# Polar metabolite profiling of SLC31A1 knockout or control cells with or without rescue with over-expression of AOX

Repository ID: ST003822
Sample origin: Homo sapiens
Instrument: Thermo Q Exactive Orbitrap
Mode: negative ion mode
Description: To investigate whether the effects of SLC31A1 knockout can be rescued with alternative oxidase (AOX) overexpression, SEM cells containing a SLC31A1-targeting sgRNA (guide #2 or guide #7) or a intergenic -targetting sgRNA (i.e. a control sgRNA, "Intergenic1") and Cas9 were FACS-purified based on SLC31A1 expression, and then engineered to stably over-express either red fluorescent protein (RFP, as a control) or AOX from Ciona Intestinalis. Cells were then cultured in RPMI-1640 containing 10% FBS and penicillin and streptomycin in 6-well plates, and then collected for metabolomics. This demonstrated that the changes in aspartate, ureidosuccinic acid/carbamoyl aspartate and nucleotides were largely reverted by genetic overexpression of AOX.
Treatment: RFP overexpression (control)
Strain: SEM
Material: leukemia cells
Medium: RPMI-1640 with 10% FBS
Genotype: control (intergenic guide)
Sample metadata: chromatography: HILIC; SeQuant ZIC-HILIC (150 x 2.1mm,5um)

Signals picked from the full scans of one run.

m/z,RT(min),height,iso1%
94.981,0.31,2.7e6,-
94.981,0.39,2.8e6,-
94.981,0.46,2.6e6,-
94.981,0.48,2.7e6,1
94.981,0.65,2.8e6,-
94.981,0.98,3.0e6,-
885.557,1.50,3.6e6,52
311.169,1.52,1.8e6,20
325.185,1.52,1.7e6,20
255.233,1.55,9.7e6,16
283.265,1.55,8.1e6,19
847.008,1.55,3.5e6,35
332.006,1.55,1.9e6,-
422.997,1.57,1.0e8,18
379.007,1.57,9.4e7,17
226.018,1.57,3.2e7,10
333.014,1.57,1.1e7,15
306.986,1.57,8.5e6,13
350.976,1.57,5.3e6,15
242.013,1.57,5.0e6,9
364.988,1.57,1.5e6,-
153.997,1.57,2.5e7,6
152.989,1.57,1.9e6,-
374.246,1.62,2.1e6,20
293.176,1.62,1.7e6,21
820.576,1.70,1.9e6,-
547.963,2.02,1.8e6,-
94.981,2.09,3.4e6,-
646.988,2.19,3.6e6,28
155.986,2.22,4.5e6,7
164.989,2.29,3.5e6,-
135.057,2.29,2.1e6,9
447.975,2.44,2.7e6,-
170.002,2.49,4.9e6,7
446.972,2.52,1.4e7,-
180.988,2.54,3.0e6,-
178.992,2.57,6.5e7,8
193.008,2.57,1.6e7,-
147.020,2.57,3.1e6,-
161.990,2.57,2.1e6,-
148.994,2.59,5.7e7,7
120.999,2.59,1.5e7,-
150.002,2.59,5.7e6,-
122.007,2.59,3.1e6,-
646.989,2.67,2.5e6,-
222.982,2.80,1.5e7,-
164.989,2.82,3.9e6,-
150.990,2.82,2.4e6,-
410.961,2.85,5.5e6,15
381.970,2.85,1.6e6,-
319.970,2.87,1.6e6,-
170.010,2.95,1.6e6,-
460.905,2.97,2.1e6,-
110.991,3.02,3.0e6,-
458.910,3.05,1.3e7,18
365.976,3.05,4.1e6,-
94.981,3.10,3.3e6,-
135.986,3.10,1.7e6,-
854.889,3.15,1.6e6,43
147.020,3.17,2.7e6,-
426.938,3.19,1.6e8,17
292.965,3.19,1.0e7,-
228.951,3.20,8.8e6,-
126.968,3.22,1.1e7,-
338.958,3.22,8.5e6,-
186.957,3.22,5.6e6,8
184.961,3.25,6.0e7,-
382.948,3.25,2.8e6,-
154.963,3.27,2.7e7,-
110.991,3.27,7.2e6,-
142.963,3.27,1.8e6,-
153.993,3.30,4.9e6,-
289.954,3.30,2.7e6,-
101.024,3.30,2.1e6,-
129.019,3.32,1.7e7,5
185.965,3.32,4.0e6,-
156.959,3.32,2.9e6,-
111.009,3.32,2.1e6,-
126.968,3.35,1.3e7,-
99.009,3.37,1.9e6,-
110.991,3.40,1.4e7,-
138.968,3.42,1.6e6,-
149.998,3.45,3.0e6,-
257.970,3.47,5.1e6,-
257.945,3.49,1.6e6,-
153.993,3.50,7.5e6,-
106.996,3.50,2.6e6,-
394.987,3.52,4.9e6,-
214.995,3.52,2.1e6,-
153.988,3.52,1.7e6,-
395.036,3.54,2.3e6,-
257.963,3.55,4.2e6,-
395.008,3.57,4.1e6,-
258.018,3.57,1.9e6,-
110.991,3.57,2.3e7,-
258.095,3.57,3.6e6,-
94.996,3.57,2.9e6,-
258.010,3.59,4.9e6,-
138.986,3.60,2.3e8,-
261.974,3.60,1.8e6,-
